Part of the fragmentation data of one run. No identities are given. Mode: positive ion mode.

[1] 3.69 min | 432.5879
89.059: 1.00
117.090: 0.09
133.085: 0.90
155.099: 0.12
177.110: 0.83
199.125: 0.14
219.122: 0.09
221.136: 0.21
283.173: 0.24
327.199: 0.13

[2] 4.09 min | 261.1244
211.059: 0.05
239.922: 0.04
245.154: 0.02
261.128: 1.00

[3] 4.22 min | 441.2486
89.061: 0.37
103.075: 1.00
133.087: 0.52
147.102: 0.33
177.111: 0.28
180.106: 0.18
189.109: 0.24
403.884: 0.26
408.369: 0.22
438.747: 0.32

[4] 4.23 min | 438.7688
103.076: 1.00
133.086: 0.74
161.115: 0.58
177.161: 0.48
182.092: 0.48
191.126: 0.77
235.151: 0.48
253.145: 0.45
375.062: 0.46
437.241: 0.66

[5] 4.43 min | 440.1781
161.118: 0.25
186.986: 0.44
214.985: 0.57
232.996: 0.52
349.006: 0.37
367.021: 0.58
409.022: 0.26
427.047: 0.30
431.182: 1.00
431.687: 0.40

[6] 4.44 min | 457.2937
89.058: 0.93
103.075: 0.96
117.090: 0.74
133.086: 1.00
147.104: 0.69
161.115: 0.48
177.110: 0.66
191.126: 0.46
221.136: 0.28
455.275: 0.41

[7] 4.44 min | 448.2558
89.060: 0.24
103.074: 0.31
117.091: 0.15
133.086: 0.20
147.101: 0.14
177.108: 0.17
445.255: 0.17
445.756: 0.12
446.255: 0.10
448.261: 1.00

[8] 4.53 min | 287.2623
226.215: 1.00
226.269: 0.02
227.218: 0.11
270.241: 0.16
271.172: 0.03
271.246: 0.04

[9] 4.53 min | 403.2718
226.215: 1.00
227.217: 0.23
270.241: 0.37
271.245: 0.03
383.224: 0.02
403.277: 0.06

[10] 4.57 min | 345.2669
226.215: 1.00
227.218: 0.15

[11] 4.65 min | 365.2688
103.076: 0.11
126.052: 0.41
207.049: 0.16
240.230: 0.59
241.234: 0.13
247.120: 0.16
262.210: 0.55
307.269: 1.00
308.271: 0.19
321.119: 0.17

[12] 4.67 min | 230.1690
76.039: 1.00
77.049: 0.02
95.084: 0.10
116.071: 0.03
137.133: 0.04
155.141: 0.54
177.192: 0.03
184.167: 0.04
193.981: 0.03
210.021: 0.02

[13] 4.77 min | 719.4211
103.074: 0.14
117.092: 0.13
133.085: 0.08
147.108: 0.09
209.134: 0.04
683.395: 0.04
716.422: 0.05
716.951: 0.17
717.448: 0.24
719.425: 1.00

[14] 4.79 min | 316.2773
109.104: 0.05
197.188: 0.09
250.255: 0.08
251.261: 0.03
260.238: 0.04
278.247: 0.11
280.264: 1.00
281.265: 0.19
282.266: 0.04
298.273: 0.25

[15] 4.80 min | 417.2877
103.073: 0.87
147.102: 0.58
159.071: 0.63
226.218: 0.82
240.233: 0.53
343.223: 0.53
344.229: 0.56
361.238: 0.56
415.237: 0.69
415.745: 1.00

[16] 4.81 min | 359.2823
115.087: 0.03
226.215: 1.00
227.218: 0.13
297.252: 0.02

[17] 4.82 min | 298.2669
89.056: 0.36
131.086: 0.29
176.134: 0.27
214.909: 0.25
222.940: 0.22
247.098: 0.22
259.125: 0.22
268.142: 0.25
280.259: 1.00
281.274: 0.21

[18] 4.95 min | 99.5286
79.015: 0.56
80.992: 0.40
88.022: 0.37
91.025: 0.11
97.028: 1.00

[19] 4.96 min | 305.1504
162.103: 0.03
187.144: 0.03
268.268: 0.03
281.014: 0.03
286.274: 0.03
287.197: 0.04
289.912: 0.04
294.889: 0.04
303.134: 0.03
305.154: 1.00

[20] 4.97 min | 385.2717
218.098: 0.03
226.216: 1.00
227.218: 0.15
270.241: 0.13
287.268: 0.80
288.271: 0.23
289.274: 0.03
297.249: 0.03
368.255: 0.26
369.256: 0.06

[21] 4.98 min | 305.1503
97.065: 0.58
107.084: 0.51
112.075: 0.65
255.095: 0.46
268.270: 0.53
278.928: 0.49
285.274: 0.55
286.274: 1.00
287.204: 0.69
288.213: 0.49

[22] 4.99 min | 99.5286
79.016: 0.44
83.111: 0.12
88.023: 1.00
90.019: 0.44
91.027: 0.46
97.026: 0.46

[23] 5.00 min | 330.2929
131.045: 0.15
218.988: 0.13
264.273: 0.17
269.916: 0.14
274.248: 0.15
276.269: 0.13
294.279: 1.00
308.907: 0.20
312.290: 0.15
315.909: 0.13

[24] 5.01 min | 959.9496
186.087: 0.66
297.133: 1.00
462.747: 0.68
500.344: 0.91
623.884: 0.66
681.261: 0.77
698.163: 0.68
902.078: 0.91
951.103: 0.69
957.606: 0.73

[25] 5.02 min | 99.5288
88.023: 1.00
97.027: 0.42

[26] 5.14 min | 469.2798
103.074: 0.71
117.090: 1.00
131.107: 0.39
147.100: 0.52
165.112: 0.19
191.124: 0.18
377.208: 0.18
466.272: 0.39
466.790: 0.49
467.279: 0.45

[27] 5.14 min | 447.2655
103.075: 1.00
117.091: 0.47
131.107: 0.56
133.086: 0.49
147.099: 0.39
161.119: 0.42
177.110: 0.86
191.123: 0.39
444.770: 0.61
445.262: 0.41

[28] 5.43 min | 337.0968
143.092: 0.89
217.127: 0.82
271.176: 0.84
278.199: 0.69
279.213: 0.79
291.134: 0.64
300.183: 0.93
318.696: 0.87
323.167: 1.00
335.240: 0.73

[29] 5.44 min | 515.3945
89.060: 0.05
103.075: 0.09
117.089: 0.06
133.085: 0.11
147.100: 0.05
177.112: 0.07
183.174: 0.20
258.205: 1.00
259.209: 0.23
430.921: 0.09

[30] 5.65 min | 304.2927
91.055: 0.26
190.999: 0.03
205.167: 0.03
212.236: 1.00
213.242: 0.06
249.912: 0.06
258.907: 0.04
281.134: 0.04

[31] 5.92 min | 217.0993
88.078: 0.04
162.082: 0.05
207.130: 0.01
217.101: 1.00

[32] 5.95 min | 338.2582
105.068: 0.12
203.181: 0.11
232.902: 0.08
236.890: 0.12
237.182: 0.12
301.125: 0.12
309.122: 0.08
320.204: 0.11
330.205: 0.08
338.263: 1.00

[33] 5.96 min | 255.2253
111.080: 0.23
121.100: 0.18
123.120: 0.19
153.122: 0.20
163.146: 0.18
167.138: 0.20
181.164: 0.21
185.152: 0.21
219.209: 0.65
237.219: 1.00

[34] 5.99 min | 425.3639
322.308: 1.00
323.311: 0.26
324.313: 0.05

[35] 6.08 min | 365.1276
107.085: 0.51
177.112: 0.55
201.163: 0.60
246.230: 0.60
252.868: 0.77
303.194: 0.61
323.101: 0.84
329.200: 0.60
336.414: 0.87
363.249: 1.00

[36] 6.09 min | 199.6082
121.101: 0.09
131.001: 1.00
158.119: 0.31
167.024: 0.57
168.019: 0.27
181.042: 0.41

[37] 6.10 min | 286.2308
76.039: 1.00
85.102: 0.04
95.084: 0.07
97.100: 0.03
109.100: 0.04
111.116: 0.03
193.197: 0.02
211.205: 0.48
212.207: 0.10
268.226: 0.05

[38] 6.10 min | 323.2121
125.133: 0.19
189.049: 0.31
197.974: 0.21
268.196: 0.17
269.174: 0.35
277.093: 1.00
286.250: 0.19
313.234: 0.32
316.220: 0.40
321.235: 0.54

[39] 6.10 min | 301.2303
93.072: 0.30
133.084: 0.34
149.130: 0.43
191.175: 0.27
193.946: 0.42
209.189: 0.90
211.201: 0.28
253.196: 0.33
280.142: 0.30
283.173: 1.00

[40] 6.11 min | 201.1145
109.105: 0.22
113.985: 0.34
123.112: 0.06
131.994: 0.16
137.130: 0.14
150.003: 0.15
159.952: 0.22
168.017: 1.00
170.017: 0.14
178.972: 0.14

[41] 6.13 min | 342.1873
240.257: 0.17
293.072: 0.18
296.188: 0.18
298.200: 0.27
312.182: 0.18
314.209: 0.23
316.216: 1.00
318.243: 0.17
324.184: 0.60
326.250: 0.18

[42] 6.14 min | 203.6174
95.077: 0.32
137.131: 0.42
144.102: 0.36
150.010: 0.38
168.016: 0.55
191.040: 1.00
191.122: 0.30
192.113: 0.39
193.946: 0.31
202.056: 0.22

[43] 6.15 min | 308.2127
95.088: 0.07
137.086: 0.04
235.046: 0.06
239.114: 0.06
260.860: 0.11
269.914: 0.02
291.893: 0.02
306.160: 0.37
306.244: 0.05
308.215: 1.00

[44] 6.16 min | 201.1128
161.974: 0.61
177.956: 0.60
178.973: 1.00
186.091: 0.62
197.197: 0.58

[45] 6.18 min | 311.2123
95.083: 0.14
103.067: 0.15
189.092: 0.15
212.176: 0.13
220.169: 0.13
223.926: 0.21
277.211: 0.12
295.211: 0.13
309.158: 0.12
311.214: 1.00

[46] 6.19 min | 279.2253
107.085: 0.50
117.075: 0.45
123.120: 0.36
137.094: 0.28
149.094: 0.43
153.085: 0.40
167.106: 1.00
181.121: 0.33
243.211: 0.81
261.220: 0.46

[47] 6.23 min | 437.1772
258.997: 0.43
365.143: 0.78
370.997: 0.35
371.700: 0.30
401.169: 1.00
402.837: 0.33
403.174: 0.43
419.178: 0.95
420.380: 0.36
422.905: 0.33

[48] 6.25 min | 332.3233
91.055: 0.38
207.055: 0.16
211.199: 0.16
212.910: 0.16
240.266: 1.00
292.713: 0.20
306.077: 0.22
314.208: 0.15
317.175: 0.15
323.947: 0.24

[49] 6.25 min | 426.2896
133.075: 0.57
196.093: 0.62
206.920: 0.87
338.883: 0.64
339.380: 0.68
346.139: 0.69
352.175: 0.61
367.281: 0.57
368.284: 0.64
389.213: 1.00

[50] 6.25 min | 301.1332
109.103: 1.00
133.089: 0.99
218.113: 0.79
221.046: 0.63
245.076: 0.56
283.137: 0.72
283.187: 0.68
284.178: 0.62
288.856: 0.70
290.908: 0.84

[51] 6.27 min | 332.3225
91.054: 0.19
95.039: 0.13
136.112: 0.14
240.267: 1.00
263.885: 0.19
264.861: 0.11
270.082: 0.14
287.250: 0.12
294.310: 0.13
314.365: 0.16

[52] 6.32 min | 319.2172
124.116: 0.24
161.062: 0.20
175.155: 0.24
300.151: 0.23
301.222: 0.36
303.237: 0.21
307.092: 0.30
317.209: 0.62
317.682: 0.26
319.221: 1.00

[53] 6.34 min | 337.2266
131.006: 1.00
191.017: 0.58
194.068: 0.14
234.070: 0.60
298.186: 0.54
300.961: 0.49
335.170: 0.57

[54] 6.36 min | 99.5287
88.022: 0.35
90.526: 1.00
97.028: 0.40

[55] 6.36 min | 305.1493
81.067: 0.94
83.047: 0.97
194.903: 0.69
213.878: 0.98
219.068: 1.00
239.118: 0.71
255.094: 0.68
257.102: 0.70
259.865: 0.58
285.233: 0.75

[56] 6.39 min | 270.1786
83.088: 0.16
151.150: 0.11
170.096: 0.10
212.143: 0.10
212.972: 0.15
214.158: 1.00
215.160: 0.20
234.234: 0.11
242.108: 0.15
250.940: 0.12

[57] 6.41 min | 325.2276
91.053: 0.20
95.084: 0.26
97.105: 0.42
139.114: 0.26
183.075: 1.00
197.099: 0.18
277.093: 0.84
310.908: 0.21
323.256: 0.50
323.718: 0.19

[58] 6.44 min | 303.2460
97.105: 0.10
113.132: 0.17
137.129: 0.19
148.058: 0.10
161.062: 0.45
211.206: 1.00
212.212: 0.11
247.236: 0.13
285.242: 0.79
286.242: 0.20

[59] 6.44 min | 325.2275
165.095: 0.16
181.124: 0.18
183.076: 1.00
207.052: 0.28
266.261: 0.18
297.371: 0.19
299.132: 0.20
305.379: 0.19
307.104: 0.24
309.165: 0.17

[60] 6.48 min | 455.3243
85.096: 0.56
133.090: 0.61
155.096: 0.74
233.067: 0.99
301.906: 0.70
312.315: 0.57
315.158: 0.56
316.194: 0.67
453.291: 0.74
453.378: 1.00

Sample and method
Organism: Homo sapiens
Instrument: maXis
Extract: ethanol-water 1:1
Material: facial skin swab
Clinical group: healthy
Method: C18 reverse phase, ESI positive, maXis
Study: Shiseido skin samples
Tags: skin, beauty products
